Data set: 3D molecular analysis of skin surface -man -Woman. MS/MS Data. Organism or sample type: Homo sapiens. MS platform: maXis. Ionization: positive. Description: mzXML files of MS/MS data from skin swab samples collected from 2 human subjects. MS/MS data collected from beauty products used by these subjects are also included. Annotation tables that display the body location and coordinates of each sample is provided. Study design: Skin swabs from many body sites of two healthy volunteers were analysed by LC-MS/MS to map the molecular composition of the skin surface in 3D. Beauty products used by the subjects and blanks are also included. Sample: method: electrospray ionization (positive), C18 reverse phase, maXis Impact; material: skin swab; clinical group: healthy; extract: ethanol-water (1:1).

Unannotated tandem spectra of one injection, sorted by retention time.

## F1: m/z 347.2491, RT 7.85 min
MZ:99.9952; ab:34 | MZ:156.9028; ab:39 | MZ:171.8290; ab:55 | MZ:198.0680; ab:34 | MZ:206.8810; ab:65 | MZ:224.1786; ab:21
MZ:231.8937; ab:37 | MZ:240.9240; ab:59 | MZ:257.8537; ab:17 | MZ:301.2934; ab:41 | MZ:307.1952; ab:37 | MZ:309.1833; ab:52
MZ:325.2043; ab:31 | MZ:330.3210; ab:40 | MZ:333.0832; ab:57 | MZ:343.7449; ab:31 | MZ:345.2371; ab:100

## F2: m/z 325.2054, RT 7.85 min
MZ:126.0879; ab:12 | MZ:137.8955; ab:10 | MZ:153.9352; ab:10 | MZ:163.1491; ab:12 | MZ:166.8614; ab:12 | MZ:209.1488; ab:6
MZ:216.7729; ab:6 | MZ:246.2170; ab:4 | MZ:248.9008; ab:4 | MZ:252.2372; ab:9 | MZ:265.1306; ab:4 | MZ:269.2624; ab:11
MZ:279.2332; ab:40 | MZ:280.2345; ab:10 | MZ:281.2984; ab:7 | MZ:285.2815; ab:10 | MZ:289.2892; ab:11 | MZ:308.2670; ab:12
MZ:323.3263; ab:6 | MZ:325.2095; ab:100

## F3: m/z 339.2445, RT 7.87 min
MZ:88.9291; ab:14 | MZ:133.0998; ab:12 | MZ:135.0818; ab:13 | MZ:152.9711; ab:4 | MZ:178.1528; ab:4 | MZ:182.0525; ab:11
MZ:187.0491; ab:10 | MZ:198.8053; ab:21 | MZ:227.0635; ab:10 | MZ:236.2357; ab:8 | MZ:292.3438; ab:9 | MZ:294.1775; ab:13
MZ:295.9793; ab:8 | MZ:299.6786; ab:13 | MZ:320.0633; ab:15 | MZ:322.8861; ab:12 | MZ:327.2784; ab:3 | MZ:329.9375; ab:9
MZ:335.2260; ab:9 | MZ:337.1033; ab:100 | MZ:337.2077; ab:9 | MZ:337.2631; ab:21

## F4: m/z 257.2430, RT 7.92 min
MZ:99.0836; ab:33 | MZ:136.1247; ab:22 | MZ:149.1305; ab:22 | MZ:151.1498; ab:18 | MZ:167.1363; ab:11 | MZ:167.2058; ab:5
MZ:178.9851; ab:20 | MZ:179.1103; ab:27 | MZ:201.1891; ab:17 | MZ:237.2338; ab:26 | MZ:238.2250; ab:26 | MZ:255.1247; ab:21
MZ:257.2468; ab:100

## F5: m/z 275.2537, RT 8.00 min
MZ:103.0715; ab:10 | MZ:121.0984; ab:11 | MZ:131.1095; ab:10 | MZ:139.1087; ab:12 | MZ:159.1419; ab:7 | MZ:177.0811; ab:8
MZ:201.1752; ab:8 | MZ:229.2098; ab:10 | MZ:237.2216; ab:7 | MZ:238.2221; ab:8 | MZ:243.2122; ab:12 | MZ:248.1192; ab:7
MZ:253.8770; ab:12 | MZ:256.1973; ab:12 | MZ:257.2470; ab:100 | MZ:257.3104; ab:6 | MZ:257.8694; ab:6 | MZ:258.2543; ab:37
MZ:259.7297; ab:10 | MZ:270.1413; ab:7 | MZ:273.1363; ab:13 | MZ:273.1684; ab:11

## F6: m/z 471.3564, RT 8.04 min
MZ:109.0667; ab:73 | MZ:163.1414; ab:64 | MZ:202.1221; ab:63 | MZ:231.1304; ab:64 | MZ:231.2121; ab:61 | MZ:249.1425; ab:72
MZ:250.9017; ab:92 | MZ:289.7801; ab:67 | MZ:342.3181; ab:59 | MZ:359.9804; ab:55 | MZ:367.7328; ab:55 | MZ:393.2520; ab:72
MZ:395.2715; ab:64 | MZ:397.9192; ab:80 | MZ:411.2057; ab:66 | MZ:417.3836; ab:63 | MZ:436.3020; ab:64 | MZ:442.6985; ab:61
MZ:450.3276; ab:64 | MZ:453.0391; ab:58 | MZ:453.3399; ab:64 | MZ:469.3686; ab:100

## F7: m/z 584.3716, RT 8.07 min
MZ:151.1474; ab:11 | MZ:239.1228; ab:12 | MZ:328.2669; ab:16 | MZ:337.1013; ab:13 | MZ:378.2453; ab:13 | MZ:445.3696; ab:11
MZ:475.7868; ab:14 | MZ:477.5293; ab:13 | MZ:506.6664; ab:16 | MZ:516.4121; ab:22 | MZ:518.3463; ab:24 | MZ:518.8570; ab:15
MZ:519.3381; ab:11 | MZ:539.0989; ab:12 | MZ:548.3385; ab:15 | MZ:558.3300; ab:14 | MZ:581.4066; ab:15 | MZ:581.4510; ab:13
MZ:581.8234; ab:13 | MZ:581.9007; ab:24 | MZ:582.4014; ab:27 | MZ:584.3796; ab:100

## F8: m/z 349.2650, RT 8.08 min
MZ:148.0484; ab:7 | MZ:205.0752; ab:5 | MZ:212.0946; ab:4 | MZ:235.7369; ab:7 | MZ:288.2400; ab:4 | MZ:313.7701; ab:5
MZ:335.8853; ab:7 | MZ:344.2018; ab:4 | MZ:345.9876; ab:3 | MZ:347.1733; ab:3 | MZ:347.2513; ab:17 | MZ:347.3551; ab:3
MZ:349.2693; ab:100

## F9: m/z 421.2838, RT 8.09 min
MZ:101.8565; ab:40 | MZ:107.0822; ab:49 | MZ:109.0353; ab:36 | MZ:133.0835; ab:41 | MZ:195.1276; ab:47 | MZ:205.1978; ab:32
MZ:226.2331; ab:48 | MZ:266.1030; ab:63 | MZ:269.0201; ab:34 | MZ:296.7291; ab:52 | MZ:351.2828; ab:38 | MZ:352.2875; ab:34
MZ:376.2927; ab:48 | MZ:377.1928; ab:40 | MZ:385.3345; ab:57 | MZ:405.2934; ab:36 | MZ:405.3560; ab:100 | MZ:408.8633; ab:37
MZ:416.5091; ab:49 | MZ:418.0622; ab:37 | MZ:419.3058; ab:36 | MZ:419.3625; ab:42

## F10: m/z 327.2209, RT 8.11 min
MZ:114.1326; ab:65 | MZ:126.0989; ab:56 | MZ:137.8251; ab:67 | MZ:149.1329; ab:81 | MZ:150.1311; ab:76 | MZ:157.1195; ab:57
MZ:176.8533; ab:62 | MZ:192.1837; ab:59 | MZ:193.1656; ab:94 | MZ:214.1868; ab:76 | MZ:228.2133; ab:62 | MZ:247.2342; ab:62
MZ:253.2537; ab:76 | MZ:263.2311; ab:62 | MZ:265.1365; ab:78 | MZ:266.2632; ab:78 | MZ:281.2561; ab:73 | MZ:283.2541; ab:71
MZ:285.2835; ab:100 | MZ:296.8013; ab:59 | MZ:299.2582; ab:97 | MZ:315.7901; ab:56

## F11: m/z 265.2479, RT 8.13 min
MZ:93.0697; ab:48 | MZ:95.0812; ab:60 | MZ:99.0835; ab:68 | MZ:109.1060; ab:75 | MZ:135.1158; ab:73 | MZ:143.1445; ab:65
MZ:149.1376; ab:64 | MZ:163.1310; ab:52 | MZ:165.1624; ab:52 | MZ:167.1774; ab:55 | MZ:177.1604; ab:49 | MZ:191.1779; ab:73
MZ:193.0632; ab:55 | MZ:205.1950; ab:45 | MZ:227.0691; ab:63 | MZ:229.8428; ab:68 | MZ:247.1543; ab:68 | MZ:247.2341; ab:61
MZ:248.2415; ab:55 | MZ:263.1255; ab:100 | MZ:263.1697; ab:47 | MZ:263.2472; ab:55

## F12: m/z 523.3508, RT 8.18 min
MZ:97.1025; ab:14 | MZ:126.9766; ab:11 | MZ:131.0730; ab:13 | MZ:175.0265; ab:16 | MZ:185.8912; ab:18 | MZ:193.0883; ab:12
MZ:301.1100; ab:14 | MZ:316.2610; ab:12 | MZ:344.8488; ab:11 | MZ:370.3135; ab:13 | MZ:374.2575; ab:11 | MZ:457.2852; ab:13
MZ:459.4413; ab:16 | MZ:483.3974; ab:13 | MZ:508.8284; ab:12 | MZ:520.2914; ab:13 | MZ:520.3563; ab:12 | MZ:521.1498; ab:12
MZ:521.2983; ab:12 | MZ:521.3428; ab:52 | MZ:521.3790; ab:28 | MZ:523.3560; ab:100

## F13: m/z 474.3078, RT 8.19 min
MZ:151.1157; ab:67 | MZ:179.1184; ab:59 | MZ:187.0899; ab:40 | MZ:197.0831; ab:41 | MZ:200.1123; ab:48 | MZ:201.1526; ab:45
MZ:217.1437; ab:45 | MZ:220.1734; ab:55 | MZ:239.2338; ab:42 | MZ:261.1076; ab:43 | MZ:285.8328; ab:59 | MZ:307.1111; ab:52
MZ:313.2912; ab:51 | MZ:314.2819; ab:100 | MZ:332.2915; ab:41 | MZ:379.3147; ab:55 | MZ:417.2981; ab:39 | MZ:433.3676; ab:61
MZ:453.3482; ab:62 | MZ:471.3040; ab:39 | MZ:471.3512; ab:53 | MZ:471.8490; ab:43

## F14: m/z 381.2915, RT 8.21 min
MZ:102.0917; ab:9 | MZ:131.0023; ab:10 | MZ:163.0294; ab:10 | MZ:170.0617; ab:14 | MZ:194.0878; ab:7 | MZ:219.0229; ab:9
MZ:228.8120; ab:7 | MZ:239.1505; ab:19 | MZ:250.8919; ab:9 | MZ:281.0676; ab:14 | MZ:290.3051; ab:10 | MZ:300.0780; ab:13
MZ:315.2203; ab:21 | MZ:327.2348; ab:8 | MZ:342.1703; ab:13 | MZ:357.1909; ab:8 | MZ:363.3329; ab:9 | MZ:365.3089; ab:8
MZ:370.4089; ab:8 | MZ:379.2624; ab:14 | MZ:379.2901; ab:12 | MZ:381.2959; ab:100

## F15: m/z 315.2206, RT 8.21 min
MZ:149.0611; ab:100 | MZ:193.1573; ab:55 | MZ:271.2610; ab:87 | MZ:272.2617; ab:70 | MZ:273.1624; ab:70 | MZ:274.8723; ab:26
MZ:277.9364; ab:60 | MZ:290.2712; ab:85 | MZ:296.8938; ab:57

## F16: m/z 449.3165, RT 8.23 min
MZ:185.0293; ab:40 | MZ:249.9504; ab:24 | MZ:265.1465; ab:24 | MZ:315.2000; ab:27 | MZ:315.2262; ab:52 | MZ:331.2691; ab:29
MZ:339.1872; ab:43 | MZ:369.3604; ab:32 | MZ:381.2987; ab:58 | MZ:382.2975; ab:32 | MZ:382.6829; ab:32 | MZ:383.2167; ab:35
MZ:383.3022; ab:32 | MZ:388.1885; ab:50 | MZ:402.2744; ab:39 | MZ:413.3393; ab:41 | MZ:418.7508; ab:31 | MZ:429.3908; ab:53
MZ:446.3786; ab:49 | MZ:447.1947; ab:59 | MZ:447.2579; ab:33 | MZ:447.3099; ab:100

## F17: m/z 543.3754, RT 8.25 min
MZ:160.1127; ab:80 | MZ:179.1771; ab:60 | MZ:185.9076; ab:77 | MZ:234.1510; ab:60 | MZ:271.2648; ab:65 | MZ:272.2852; ab:100
MZ:336.9264; ab:65 | MZ:337.1127; ab:50 | MZ:372.2659; ab:88 | MZ:383.2168; ab:52 | MZ:384.2071; ab:68 | MZ:404.9097; ab:58
MZ:483.3453; ab:75 | MZ:484.3609; ab:62 | MZ:485.3733; ab:62 | MZ:505.1763; ab:72 | MZ:539.6497; ab:57 | MZ:540.2833; ab:73
MZ:540.4915; ab:53 | MZ:541.2877; ab:82 | MZ:541.3340; ab:73 | MZ:541.3782; ab:60

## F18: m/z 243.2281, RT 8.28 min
MZ:110.1044; ab:36 | MZ:129.1028; ab:70 | MZ:149.1308; ab:42 | MZ:186.9458; ab:23 | MZ:215.0853; ab:66 | MZ:215.2023; ab:100
MZ:233.2170; ab:38

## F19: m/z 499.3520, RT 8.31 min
MZ:177.0813; ab:16 | MZ:210.1460; ab:14 | MZ:226.9544; ab:36 | MZ:227.1986; ab:16 | MZ:262.9992; ab:16 | MZ:283.1776; ab:17
MZ:294.9395; ab:14 | MZ:313.1577; ab:15 | MZ:323.8921; ab:17 | MZ:324.2002; ab:17 | MZ:339.9913; ab:16 | MZ:439.3270; ab:19
MZ:440.3193; ab:21 | MZ:455.2833; ab:14 | MZ:456.3413; ab:18 | MZ:477.9696; ab:20 | MZ:480.4400; ab:29 | MZ:482.9736; ab:14
MZ:496.4111; ab:14 | MZ:496.4998; ab:17 | MZ:497.3404; ab:16 | MZ:499.3584; ab:100

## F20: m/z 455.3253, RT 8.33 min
MZ:137.1275; ab:37 | MZ:142.9376; ab:34 | MZ:179.2224; ab:32 | MZ:201.0539; ab:26 | MZ:279.8813; ab:22 | MZ:284.0959; ab:23
MZ:329.0812; ab:35 | MZ:331.8201; ab:39 | MZ:350.2030; ab:36 | MZ:354.1060; ab:27 | MZ:357.2591; ab:63 | MZ:378.3192; ab:30
MZ:379.1327; ab:29 | MZ:386.2382; ab:35 | MZ:392.9955; ab:46 | MZ:413.2545; ab:36 | MZ:419.7862; ab:47 | MZ:438.4040; ab:34
MZ:452.2726; ab:50 | MZ:452.3869; ab:40 | MZ:453.3202; ab:100 | MZ:453.3609; ab:38

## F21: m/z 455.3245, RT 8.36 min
MZ:124.9505; ab:20 | MZ:139.1274; ab:19 | MZ:140.0681; ab:16 | MZ:173.1279; ab:19 | MZ:181.0843; ab:16 | MZ:210.0332; ab:13
MZ:232.8977; ab:14 | MZ:262.1958; ab:12 | MZ:274.7274; ab:10 | MZ:328.2332; ab:24 | MZ:341.2435; ab:15 | MZ:343.2576; ab:11
MZ:371.2716; ab:14 | MZ:385.2432; ab:14 | MZ:389.3344; ab:16 | MZ:390.2657; ab:13 | MZ:413.2745; ab:32 | MZ:415.8194; ab:16
MZ:446.5216; ab:16 | MZ:453.2338; ab:13 | MZ:453.3292; ab:63 | MZ:455.3313; ab:100

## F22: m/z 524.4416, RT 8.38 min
MZ:133.0813; ab:26 | MZ:216.1488; ab:23 | MZ:220.1792; ab:19 | MZ:222.1327; ab:23 | MZ:266.1682; ab:27 | MZ:269.2750; ab:21
MZ:283.1784; ab:41 | MZ:313.3018; ab:21 | MZ:320.8570; ab:20 | MZ:351.3358; ab:27 | MZ:357.3189; ab:20 | MZ:382.8228; ab:22
MZ:387.2751; ab:20 | MZ:401.3684; ab:21 | MZ:453.2843; ab:19 | MZ:472.8868; ab:20 | MZ:489.3976; ab:19 | MZ:507.3655; ab:21
MZ:507.4260; ab:100 | MZ:517.7971; ab:21 | MZ:521.4058; ab:22 | MZ:524.4480; ab:43

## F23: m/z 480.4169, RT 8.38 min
MZ:80.8802; ab:22 | MZ:90.9714; ab:14 | MZ:133.0858; ab:19 | MZ:141.1560; ab:22 | MZ:170.8049; ab:17 | MZ:239.1478; ab:18
MZ:313.3086; ab:18 | MZ:341.0742; ab:28 | MZ:345.2109; ab:27 | MZ:345.8990; ab:28 | MZ:357.3264; ab:24 | MZ:369.2034; ab:26
MZ:396.2451; ab:25 | MZ:411.3182; ab:21 | MZ:421.3245; ab:17 | MZ:462.3123; ab:18 | MZ:462.7532; ab:24 | MZ:463.0830; ab:22
MZ:463.4043; ab:100 | MZ:464.4025; ab:74 | MZ:465.4135; ab:17 | MZ:472.4282; ab:21

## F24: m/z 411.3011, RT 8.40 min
MZ:131.0866; ab:94 | MZ:157.0970; ab:74 | MZ:187.0325; ab:94 | MZ:191.1790; ab:54 | MZ:199.1447; ab:72 | MZ:220.1378; ab:76
MZ:221.1459; ab:61 | MZ:240.0501; ab:65 | MZ:260.1498; ab:72 | MZ:277.1373; ab:72 | MZ:283.1703; ab:85 | MZ:298.3394; ab:72
MZ:341.2390; ab:67 | MZ:341.3351; ab:94 | MZ:342.2403; ab:100 | MZ:385.3503; ab:52 | MZ:393.3501; ab:85 | MZ:395.3580; ab:74
MZ:400.0177; ab:89 | MZ:409.2183; ab:76 | MZ:409.2590; ab:70 | MZ:409.3305; ab:50

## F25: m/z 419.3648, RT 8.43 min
MZ:125.1264; ab:28 | MZ:133.0928; ab:41 | MZ:187.1062; ab:55 | MZ:195.1237; ab:77 | MZ:195.1412; ab:43 | MZ:213.2675; ab:19
MZ:225.2645; ab:37 | MZ:303.2343; ab:28 | MZ:309.1235; ab:34 | MZ:331.2655; ab:41 | MZ:353.2487; ab:39 | MZ:353.3123; ab:50
MZ:401.3089; ab:23 | MZ:417.3428; ab:43 | MZ:419.3632; ab:100

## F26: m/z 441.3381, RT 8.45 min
MZ:123.1176; ab:82 | MZ:183.1150; ab:64 | MZ:191.1740; ab:77 | MZ:192.9697; ab:93 | MZ:205.1642; ab:93 | MZ:214.1407; ab:77
MZ:220.9333; ab:68 | MZ:226.9557; ab:100 | MZ:248.9354; ab:80 | MZ:256.9086; ab:71 | MZ:263.0864; ab:77 | MZ:285.7961; ab:59
MZ:287.8557; ab:64 | MZ:323.3264; ab:86 | MZ:331.2478; ab:77 | MZ:367.2257; ab:95 | MZ:371.2683; ab:70 | MZ:375.3116; ab:70
MZ:385.7850; ab:61 | MZ:407.2000; ab:66 | MZ:438.7879; ab:87 | MZ:439.3141; ab:62

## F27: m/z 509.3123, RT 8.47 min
MZ:95.0834; ab:59 | MZ:177.0815; ab:71 | MZ:279.2594; ab:57 | MZ:306.8851; ab:59 | MZ:418.2346; ab:51 | MZ:441.3100; ab:70
MZ:447.9115; ab:52 | MZ:457.2095; ab:54 | MZ:464.3057; ab:62 | MZ:494.4401; ab:75 | MZ:500.3482; ab:78 | MZ:500.8203; ab:81
MZ:501.9849; ab:67 | MZ:502.3180; ab:100 | MZ:506.3545; ab:100 | MZ:507.3587; ab:84 | MZ:507.4003; ab:67 | MZ:507.6739; ab:86

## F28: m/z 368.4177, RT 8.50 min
MZ:97.0124; ab:47 | MZ:137.1416; ab:22 | MZ:161.1343; ab:86 | MZ:191.1821; ab:80 | MZ:207.1473; ab:67 | MZ:208.8898; ab:57
MZ:233.0863; ab:45 | MZ:285.1302; ab:65 | MZ:301.2001; ab:41 | MZ:324.3183; ab:88 | MZ:325.2151; ab:45 | MZ:329.2541; ab:49
MZ:348.2727; ab:63 | MZ:348.9602; ab:100 | MZ:364.9255; ab:55 | MZ:366.1412; ab:73 | MZ:366.4060; ab:12

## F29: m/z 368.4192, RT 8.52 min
MZ:134.9961; ab:73 | MZ:159.9010; ab:60 | MZ:182.9854; ab:84 | MZ:193.8191; ab:47 | MZ:197.1361; ab:69 | MZ:211.1277; ab:78
MZ:233.0647; ab:76 | MZ:235.9969; ab:73 | MZ:290.7971; ab:75 | MZ:305.7765; ab:40 | MZ:324.3250; ab:58 | MZ:327.6887; ab:65
MZ:329.2343; ab:76 | MZ:349.2200; ab:78 | MZ:359.1913; ab:71 | MZ:364.8033; ab:65 | MZ:366.1378; ab:65 | MZ:366.1640; ab:87
MZ:366.7104; ab:100

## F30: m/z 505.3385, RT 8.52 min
MZ:209.1168; ab:45 | MZ:272.3407; ab:34 | MZ:313.3016; ab:35 | MZ:345.2331; ab:39 | MZ:403.0530; ab:26 | MZ:435.2962; ab:46
MZ:438.4161; ab:60 | MZ:456.9870; ab:35 | MZ:463.3469; ab:100 | MZ:472.9475; ab:49 | MZ:474.3423; ab:59 | MZ:474.8018; ab:40
MZ:479.9568; ab:71 | MZ:480.2863; ab:66 | MZ:481.3510; ab:51 | MZ:484.5268; ab:28 | MZ:493.5276; ab:34 | MZ:502.3434; ab:45
MZ:502.3792; ab:29 | MZ:502.4818; ab:39 | MZ:503.3387; ab:52 | MZ:503.3932; ab:27
